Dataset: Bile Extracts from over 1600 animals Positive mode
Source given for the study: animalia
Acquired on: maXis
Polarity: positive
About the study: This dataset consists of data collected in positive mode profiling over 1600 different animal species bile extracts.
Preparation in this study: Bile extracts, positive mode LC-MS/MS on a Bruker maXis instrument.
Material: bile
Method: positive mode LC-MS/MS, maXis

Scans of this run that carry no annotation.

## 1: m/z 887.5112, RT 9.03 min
142.9409 | 1 / 767.5571 | 1 / 768.4905 | 1 / 786.5784 | 1 / 818.5937 | 1 /
884.6306 | 1 / 885.4147 | 1 / 885.5020 | 2 / 885.6517 | 1 / 887.5117 | 100

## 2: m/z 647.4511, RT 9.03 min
185.0829 | 3 / 195.0621 | 2 / 213.0775 | 13 / 229.0696 | 2 / 347.1955 | 3 /
363.1897 | 6 / 365.2079 | 14 / 366.2083 | 4 / 405.2020 | 2 / 423.1955 | 8 /
424.1910 | 3 / 461.2459 | 2 / 477.2901 | 2 / 477.3302 | 4 / 479.2739 | 2 /
535.1923 | 2 / 535.3229 | 32 / 536.3184 | 10 / 537.3417 | 11 / 589.3814 | 2 /
589.4438 | 6 / 590.4519 | 3 / 591.3978 | 7 / 644.4893 | 2 / 645.4034 | 3 /
645.4556 | 6 / 645.5069 | 7 / 647.4506 | 100

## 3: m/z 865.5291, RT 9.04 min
253.1920 | 2 / 709.5424 | 3 / 731.5272 | 3 / 745.5844 | 4 / 746.5569 | 2 /
749.5486 | 5 / 750.5071 | 3 / 750.5542 | 3 / 767.5596 | 27 / 768.5589 | 16 /
769.5728 | 3 / 785.5714 | 100 / 786.5750 | 59 / 787.5731 | 13 / 788.5922 | 4 /
793.6045 | 5 / 794.5843 | 3 / 861.4559 | 3 / 861.5067 | 4 / 861.5740 | 2 /
862.4897 | 7 / 863.5069 | 3

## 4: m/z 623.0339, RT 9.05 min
236.2373 | 12 / 269.9326 | 7 / 289.9489 | 6 / 299.1971 | 9 / 311.2967 | 6 /
313.1795 | 11 / 331.9583 | 16 / 339.1956 | 8 / 340.2023 | 6 / 340.3561 | 6 /
351.9636 | 11 / 353.9496 | 7 / 371.1929 | 14 / 371.9506 | 7 / 373.9656 | 9 /
393.9631 | 19 / 413.9742 | 20 / 415.9715 | 17 / 455.9908 | 14 / 457.9612 | 5 /
475.9877 | 16 / 477.9914 | 35 / 494.0046 | 6 / 540.0103 | 100 / 540.9999 | 11 /
558.0143 | 26 / 621.4512 | 15 / 623.0342 | 81

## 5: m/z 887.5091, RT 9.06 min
142.9403 | 2 / 501.4272 | 1 / 767.5623 | 1 / 768.5591 | 1 / 769.5809 | 1 /
786.5675 | 1 / 787.5963 | 1 / 818.5916 | 1 / 819.4694 | 1 / 819.5966 | 1 /
827.4857 | 1 / 883.5645 | 1 / 883.6428 | 1 / 884.6469 | 1 / 885.5218 | 2 /
885.6391 | 1 / 885.6971 | 1 / 887.5113 | 100

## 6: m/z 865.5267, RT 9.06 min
709.5445 | 3 / 731.5405 | 3 / 745.5855 | 4 / 746.5699 | 3 / 749.5574 | 4 /
767.5588 | 24 / 768.5660 | 14 / 769.5757 | 3 / 785.3762 | 4 / 785.5692 | 100 /
786.4205 | 4 / 786.5788 | 48 / 787.5766 | 12 / 788.5806 | 2 / 794.5972 | 3 /
861.4968 | 4 / 862.4755 | 3 / 862.5174 | 3 / 863.5156 | 7

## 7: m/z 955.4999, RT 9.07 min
110.0893 | 2 / 142.8952 | 3 / 226.9355 | 3 / 443.2455 | 2 / 481.3430 | 2 /
485.3584 | 3 / 487.4276 | 3 / 646.4747 | 2 / 743.4702 | 2 / 750.5655 | 2 /
794.4471 | 2 / 818.5974 | 5 / 819.4789 | 2 / 820.4608 | 3 / 885.4830 | 3 /
887.3847 | 9 / 887.5170 | 100 / 888.3096 | 3 / 888.3878 | 4 / 888.5188 | 48 /
889.5064 | 21 / 890.3585 | 2 / 890.4528 | 4 / 890.5098 | 8 / 951.7780 | 3 /
952.5640 | 3 / 952.6287 | 2 / 952.6827 | 3

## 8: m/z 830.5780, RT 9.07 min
184.0463 | 7 / 184.0742 | 23 / 226.9516 | 6 / 260.1626 | 6 / 277.1093 | 9 /
295.1184 | 10 / 306.1563 | 8 / 334.1642 | 10 / 335.1663 | 6 / 347.1974 | 7 /
352.1712 | 16 / 353.1845 | 6 / 371.1931 | 6 / 374.1578 | 7 / 392.1617 | 8 /
524.2314 | 8 / 525.2449 | 14 / 526.2562 | 6 / 656.4105 | 6 / 658.4231 | 6 /
718.4006 | 6 / 768.5302 | 14 / 770.5483 | 21 / 771.4855 | 12 / 771.5538 | 7 /
828.4655 | 11 / 828.5544 | 35 / 830.5787 | 100

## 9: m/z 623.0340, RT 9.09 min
125.9955 | 7 / 204.9829 | 10 / 236.2395 | 16 / 287.9427 | 10 / 289.9368 | 10 /
290.9245 | 7 / 291.9353 | 8 / 299.2060 | 7 / 329.9550 | 10 / 331.9559 | 20 /
339.1902 | 9 / 342.2043 | 7 / 347.1899 | 8 / 351.9552 | 14 / 352.9395 | 8 /
393.9731 | 18 / 395.9670 | 10 / 413.9784 | 15 / 415.9737 | 27 / 455.9867 | 31 /
475.9984 | 22 / 477.9909 | 47 / 540.0073 | 100 / 540.9769 | 10 / 558.0125 | 49 /
620.4502 | 8 / 621.4327 | 15 / 623.0328 | 85

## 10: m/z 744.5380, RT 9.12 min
184.0712 | 9 / 187.0828 | 6 / 205.0896 | 13 / 208.2057 | 20 / 233.0739 | 7 /
251.0928 | 42 / 252.0965 | 6 / 262.1410 | 7 / 269.1002 | 62 / 278.1349 | 6 /
308.1455 | 31 / 463.2228 | 8 / 518.2650 | 6 / 575.3116 | 9 / 575.3585 | 6 /
609.4350 | 9 / 610.5389 | 7 / 630.3885 | 9 / 632.4006 | 15 / 635.3713 | 13 /
684.4496 | 8 / 684.5063 | 26 / 685.4934 | 10 / 685.5327 | 10 / 687.4707 | 12 /
742.3660 | 7 / 742.5093 | 50 / 744.5350 | 100

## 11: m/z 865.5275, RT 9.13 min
158.9587 | 4 / 184.0724 | 6 / 226.9500 | 12 / 374.2216 | 5 / 709.5447 | 5 /
710.5280 | 4 / 745.5436 | 8 / 749.5365 | 8 / 750.5501 | 4 / 767.5442 | 29 /
768.5705 | 17 / 769.5088 | 5 / 769.5689 | 11 / 785.4243 | 9 / 785.5693 | 97 /
786.3945 | 6 / 786.5329 | 25 / 786.5790 | 51 / 787.5756 | 11 / 793.5964 | 5 /
794.6060 | 4 / 795.6071 | 5 / 861.4924 | 5 / 862.4180 | 4 / 862.5052 | 6 /
863.3406 | 8 / 863.5049 | 100 / 865.5295 | 22

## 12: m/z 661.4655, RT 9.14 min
161.0636 | 4 / 179.0681 | 4 / 189.0564 | 3 / 197.0833 | 4 / 207.0652 | 10 /
208.0667 | 1 / 225.0763 | 49 / 226.0801 | 7 / 227.0838 | 1 / 243.0857 | 5 /
347.1925 | 2 / 377.1906 | 5 / 378.1877 | 1 / 379.2364 | 1 / 437.2096 | 4 /
489.3154 | 11 / 490.3190 | 2 / 491.3206 | 1 / 546.3854 | 1 / 549.3405 | 18 /
550.3365 | 5 / 551.3503 | 2 / 601.4413 | 20 / 602.4501 | 6 / 603.4478 | 2 /
658.5083 | 5 / 659.5114 | 7 / 661.4645 | 100

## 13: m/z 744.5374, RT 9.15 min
177.0947 | 6 / 184.0759 | 7 / 205.0852 | 9 / 208.2102 | 10 / 209.1958 | 6 /
223.1068 | 6 / 233.0823 | 13 / 251.0379 | 6 / 251.0917 | 100 / 252.0935 | 13 /
269.0978 | 35 / 308.1425 | 12 / 458.2414 | 6 / 463.2376 | 11 / 520.2993 | 6 /
572.4009 | 9 / 575.3576 | 12 / 609.4834 | 7 / 609.5276 | 9 / 632.3993 | 13 /
635.3640 | 11 / 684.5026 | 16 / 685.4974 | 6 / 685.5414 | 8 / 687.4699 | 20 /
741.5486 | 6 / 742.4968 | 12 / 744.5435 | 74

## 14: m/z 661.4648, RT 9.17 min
133.0654 | 2 / 161.0620 | 4 / 163.0788 | 1 / 179.0711 | 6 / 189.0592 | 3 /
197.0813 | 5 / 207.0660 | 8 / 225.0752 | 54 / 226.0780 | 6 / 243.0852 | 4 /
265.0710 | 1 / 377.1938 | 6 / 377.2635 | 2 / 378.2005 | 2 / 434.2562 | 2 /
437.2143 | 4 / 489.3169 | 13 / 490.3169 | 4 / 546.3698 | 4 / 547.3803 | 2 /
549.3364 | 19 / 550.3411 | 6 / 601.4429 | 21 / 602.4460 | 7 / 603.4539 | 2 /
658.5002 | 11 / 659.5085 | 13 / 661.4636 | 100

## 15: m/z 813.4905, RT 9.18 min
146.9819 | 4 / 148.9855 | 2 / 164.9245 | 2 / 184.0728 | 17 / 185.0796 | 2 /
293.1501 | 1 / 347.1879 | 2 / 349.2147 | 3 / 367.2396 | 1 / 433.3159 | 2 /
446.1796 | 3 / 483.3107 | 1 / 627.5165 | 3 / 628.5110 | 3 / 693.5320 | 2 /
730.5733 | 2 / 735.5422 | 2 / 752.5513 | 2 / 753.4525 | 2 / 809.5974 | 2 /
810.5403 | 2 / 810.6259 | 3 / 811.3581 | 1 / 811.4086 | 2 / 811.4625 | 4 /
811.5353 | 4 / 811.6002 | 6 / 813.4945 | 100

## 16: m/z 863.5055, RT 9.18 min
147.0866 | 3 / 174.0558 | 4 / 184.0745 | 9 / 197.0815 | 4 / 226.9564 | 4 /
239.0916 | 3 / 245.1914 | 3 / 251.1652 | 4 / 356.1834 | 4 / 363.3170 | 3 /
711.5775 | 3 / 767.5695 | 9 / 769.5263 | 4 / 785.5731 | 50 / 786.4807 | 6 /
786.5714 | 19 / 787.5276 | 6 / 787.5890 | 19 / 792.6101 | 13 / 793.5350 | 5 /
793.5871 | 7 / 794.5754 | 5 / 794.6182 | 5 / 795.4706 | 4 / 860.5892 | 4 /
861.5026 | 12 / 861.6703 | 4 / 863.5163 | 100

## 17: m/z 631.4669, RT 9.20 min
169.1222 | 6 / 195.1004 | 7 / 226.9528 | 9 / 263.1850 | 6 / 290.2013 | 6 /
301.2070 | 12 / 303.2289 | 22 / 304.2247 | 8 / 311.2574 | 10 / 313.2556 | 8 /
319.2248 | 7 / 321.2455 | 15 / 325.2008 | 10 / 329.1902 | 6 / 329.2441 | 6 /
337.2038 | 6 / 347.2068 | 6 / 348.2605 | 6 / 351.2277 | 100 / 352.2231 | 21 /
353.2192 | 6 / 365.2014 | 6 / 377.2601 | 11 / 379.2255 | 21 / 628.5131 | 6 /
629.4697 | 18 / 629.5003 | 19 / 629.5532 | 15

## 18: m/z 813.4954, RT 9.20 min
98.9799 | 1 / 146.9854 | 7 / 152.0640 | 1 / 177.1669 | 1 / 184.0754 | 36 /
186.0784 | 2 / 229.0127 | 1 / 313.2166 | 1 / 339.1810 | 1 / 341.3168 | 1 /
370.2627 | 1 / 377.2587 | 1 / 403.1903 | 1 / 411.3204 | 1 / 532.3027 | 2 /
611.4836 | 1 / 628.5385 | 2 / 629.5076 | 1 / 693.5518 | 1 / 694.5646 | 1 /
787.4330 | 3 / 809.5552 | 1 / 810.3865 | 1 / 810.6095 | 1 / 811.4733 | 2 /
811.5551 | 3 / 811.6866 | 2 / 813.4941 | 100

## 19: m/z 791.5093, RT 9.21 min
184.0736 | 100 / 185.0748 | 8 / 186.0828 | 6 / 227.1786 | 4 / 364.3012 | 4 /
373.1901 | 5 / 373.2190 | 6 / 635.5370 | 4 / 671.5670 | 7 / 675.5461 | 4 /
693.4887 | 6 / 693.5391 | 16 / 694.5358 | 16 / 695.5442 | 3 / 711.3986 | 4 /
711.5529 | 93 / 712.5623 | 33 / 713.5499 | 15 / 787.4324 | 5 / 787.4812 | 7 /
788.4050 | 4 / 788.4909 | 17 / 788.5522 | 5 / 788.6042 | 5 / 789.4113 | 4 /
789.4830 | 10 / 789.5326 | 5 / 789.5852 | 6

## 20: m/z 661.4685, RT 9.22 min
189.0604 | 4 / 207.0655 | 6 / 223.1342 | 5 / 225.0776 | 49 / 226.0819 | 6 /
243.0848 | 5 / 321.2345 | 7 / 337.2157 | 7 / 351.2454 | 7 / 363.2254 | 5 /
377.1927 | 10 / 377.2632 | 5 / 378.1776 | 3 / 379.2276 | 11 / 380.2085 | 3 /
437.2207 | 3 / 489.3136 | 9 / 490.3260 | 4 / 546.3748 | 7 / 549.2693 | 4 /
549.3395 | 19 / 550.3432 | 8 / 601.4420 | 10 / 602.4429 | 6 / 658.4348 | 5 /
658.4976 | 17 / 659.5188 | 100 / 661.4670 | 86

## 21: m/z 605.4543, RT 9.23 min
109.1046 | 5 / 147.1022 | 5 / 148.0597 | 5 / 240.0834 | 5 / 293.1806 | 7 /
321.1769 | 9 / 322.1789 | 10 / 323.1978 | 100 / 324.1987 | 18 / 325.1935 | 11 /
326.2281 | 5 / 333.2380 | 5 / 347.1964 | 5 / 349.1895 | 6 / 349.2254 | 8 /
350.2409 | 5 / 351.1959 | 5 / 351.2312 | 5 / 434.2495 | 5 / 445.3742 | 5 /
459.4393 | 5 / 585.4282 | 6 / 602.4608 | 6 / 602.4895 | 8 / 602.5257 | 5 /
603.4355 | 7 / 603.4706 | 15 / 603.5084 | 16

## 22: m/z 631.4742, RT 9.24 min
293.1988 | 17 / 303.2292 | 12 / 319.2201 | 24 / 327.2308 | 8 / 328.2226 | 17 /
345.1516 | 9 / 346.1845 | 11 / 347.1765 | 9 / 349.1734 | 8 / 349.2268 | 44 /
350.2242 | 8 / 351.2274 | 100 / 352.2304 | 18 / 353.2299 | 26 / 375.2366 | 8 /
377.1940 | 12 / 377.2244 | 13 / 377.2627 | 86 / 378.2559 | 25 / 379.2049 | 8 /
379.2350 | 10 / 491.3238 | 8 / 628.2863 | 8 / 628.4616 | 8 / 628.5069 | 8 /
629.3695 | 8 / 629.4579 | 24 / 629.5063 | 42

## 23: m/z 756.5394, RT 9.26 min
184.0704 | 5 / 196.2046 | 3 / 208.2064 | 7 / 222.2239 | 5 / 251.2344 | 3 /
256.1326 | 9 / 257.1366 | 4 / 274.1452 | 8 / 292.1491 | 3 / 302.1333 | 5 /
317.1658 | 3 / 320.1489 | 27 / 321.1500 | 3 / 472.2493 | 3 / 472.2722 | 4 /
497.2544 | 3 / 501.3205 | 10 / 532.2834 | 3 / 584.3882 | 8 / 585.4094 | 4 /
644.4135 | 18 / 645.4210 | 4 / 696.5121 | 15 / 697.5233 | 7 / 698.5219 | 3 /
752.5264 | 4 / 753.5498 | 8 / 756.5406 | 100

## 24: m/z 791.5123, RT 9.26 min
184.0747 | 28 / 185.0792 | 5 / 211.1487 | 3 / 226.1634 | 3 / 253.2024 | 3 /
373.2133 | 11 / 635.5347 | 4 / 653.5567 | 3 / 661.4368 | 3 / 671.5494 | 5 /
677.5504 | 3 / 693.5372 | 25 / 694.5341 | 11 / 695.5375 | 3 / 711.3839 | 5 /
711.5541 | 100 / 712.5586 | 39 / 713.5698 | 12 / 714.5577 | 3 / 715.5729 | 3 /
725.5099 | 3 / 733.4747 | 4 / 787.4256 | 5 / 787.4758 | 8 / 788.4896 | 11 /
789.4276 | 5 / 789.4791 | 4 / 789.5475 | 5

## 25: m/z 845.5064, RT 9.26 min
142.9442 | 7 / 158.9698 | 3 / 226.9483 | 3 / 266.2621 | 3 / 323.1554 | 5 /
346.1748 | 7 / 364.1752 | 6 / 407.2837 | 4 / 575.4353 | 3 / 731.4486 | 3 /
749.5917 | 3 / 761.6119 | 3 / 762.5760 | 3 / 762.6082 | 5 / 763.5862 | 4 /
780.5963 | 11 / 781.5854 | 4 / 783.5672 | 8 / 783.6034 | 9 / 784.5906 | 3 /
787.4786 | 6 / 842.1398 | 7 / 842.5295 | 8 / 842.5758 | 18 / 843.1453 | 8 /
843.5388 | 17 / 843.5831 | 19 / 845.4982 | 100

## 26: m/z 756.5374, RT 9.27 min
184.0711 | 8 / 208.2072 | 8 / 228.1400 | 4 / 256.1326 | 10 / 274.1499 | 8 /
292.1461 | 6 / 302.1422 | 10 / 320.0925 | 3 / 320.1462 | 28 / 327.2285 | 4 /
345.1860 | 4 / 370.2020 | 4 / 472.2021 | 4 / 472.2562 | 6 / 501.3134 | 5 /
584.3219 | 5 / 584.3988 | 11 / 585.3921 | 8 / 586.3888 | 4 / 644.4131 | 15 /
645.3953 | 6 / 685.5275 | 4 / 696.4626 | 8 / 696.5256 | 17 / 697.5101 | 8 /
698.5363 | 4 / 753.5150 | 5 / 756.5372 | 100

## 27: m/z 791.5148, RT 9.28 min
142.9386 | 6 / 184.0763 | 39 / 253.1985 | 5 / 363.3058 | 7 / 373.2113 | 4 /
374.2155 | 5 / 402.2921 | 4 / 635.5386 | 7 / 636.5376 | 6 / 671.5573 | 8 /
672.5753 | 5 / 675.5385 | 5 / 693.4395 | 4 / 693.5281 | 24 / 694.4925 | 6 /
694.5429 | 11 / 695.5507 | 5 / 711.3909 | 5 / 711.4459 | 13 / 711.5514 | 100 /
712.5571 | 57 / 713.4913 | 5 / 713.5565 | 10 / 787.4767 | 10 / 788.4904 | 16 /
789.4922 | 8 / 789.5621 | 5 / 789.6474 | 5

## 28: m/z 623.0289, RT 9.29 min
236.2377 | 9 / 287.9402 | 8 / 289.9151 | 7 / 289.9440 | 7 / 290.9287 | 8 /
291.9374 | 12 / 311.9467 | 7 / 327.2254 | 13 / 331.9565 | 15 / 333.9609 | 8 /
351.9583 | 13 / 353.9482 | 9 / 393.9678 | 23 / 413.9773 | 13 / 415.9720 | 17 /
416.9589 | 12 / 455.9895 | 17 / 457.9731 | 7 / 475.9488 | 9 / 475.9883 | 37 /
477.9912 | 42 / 540.0070 | 92 / 541.0087 | 13 / 558.0145 | 32 / 559.0154 | 15 /
621.4407 | 16 / 621.4855 | 12 / 623.0322 | 100

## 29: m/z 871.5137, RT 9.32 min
142.9362 | 4 / 146.9785 | 2 / 167.9828 | 2 / 201.1320 | 2 / 226.9556 | 2 /
254.1977 | 2 / 318.2539 | 2 / 351.2370 | 2 / 477.3876 | 2 / 736.5114 | 2 /
787.5887 | 4 / 788.5897 | 4 / 789.5907 | 3 / 806.5344 | 2 / 806.5928 | 2 /
806.6284 | 3 / 807.5495 | 2 / 807.6038 | 2 / 810.5764 | 2 / 813.5014 | 8 /
814.4217 | 2 / 814.4985 | 3 / 815.5160 | 3 / 869.3650 | 2 / 869.4952 | 2 /
869.5941 | 2 / 869.6611 | 2 / 871.5150 | 100

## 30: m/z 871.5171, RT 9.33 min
142.9404 | 4 / 146.9880 | 2 / 158.9608 | 1 / 175.1525 | 1 / 184.0754 | 2 /
216.9248 | 1 / 231.0954 | 1 / 237.0275 | 1 / 301.1818 | 1 / 350.8745 | 1 /
691.4812 | 1 / 737.5323 | 1 / 771.4991 | 1 / 787.5912 | 2 / 788.5925 | 2 /
805.4492 | 1 / 806.5961 | 1 / 813.4052 | 1 / 813.4473 | 2 / 813.4995 | 5 /
814.4490 | 2 / 814.4915 | 2 / 815.3936 | 1 / 868.6364 | 2 / 869.4523 | 1 /
869.6069 | 1 / 871.5110 | 100
